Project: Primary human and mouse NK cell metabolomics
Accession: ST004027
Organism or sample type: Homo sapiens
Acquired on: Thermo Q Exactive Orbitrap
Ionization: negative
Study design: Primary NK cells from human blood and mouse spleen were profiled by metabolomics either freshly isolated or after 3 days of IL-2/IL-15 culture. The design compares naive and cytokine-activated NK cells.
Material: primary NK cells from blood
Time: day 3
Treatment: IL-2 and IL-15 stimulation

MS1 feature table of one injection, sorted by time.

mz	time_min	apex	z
170.080	12.16	2.0e4	-
467.159	12.16	2.0e4	-
754.392	12.16	2.0e4	-
186.112	12.16	1.8e4	-
112.086	12.16	1.7e4	-
114.935	12.16	1.5e4	-
294.177	12.16	1.4e4	-
215.054	12.16	1.4e4	-
281.149	12.16	1.4e4	-
257.085	12.16	1.4e4	-
213.076	12.16	1.4e4	-
169.085	12.16	1.3e4	-
136.039	12.16	1.3e4	-
152.070	12.16	1.3e4	-
207.137	12.16	1.1e4	-
172.096	12.16	1.1e4	-
388.889	12.16	1.0e4	-
235.132	12.16	1.0e4	-
169.122	12.16	8.1e3	-
293.062	12.21	1.8e5	1
213.083	12.21	1.3e5	1
258.080	12.21	1.3e5	-
391.165	12.21	1.3e5	1
229.060	12.21	1.0e5	-
587.272	12.21	8.3e4	1
132.078	12.21	7.4e4	-
196.056	12.21	6.6e4	-
407.141	12.21	5.2e4	-
489.155	12.21	4.9e4	-
406.900	12.21	3.4e4	-
173.115	12.21	3.4e4	-
467.174	12.21	3.1e4	-
236.098	12.21	2.9e4	-
212.034	12.21	2.6e4	-
447.135	12.21	2.5e4	-
264.951	12.21	2.5e4	-
777.347	12.21	2.3e4	-
485.023	12.21	2.3e4	-
307.149	12.21	2.3e4	-
227.091	12.21	2.1e4	-
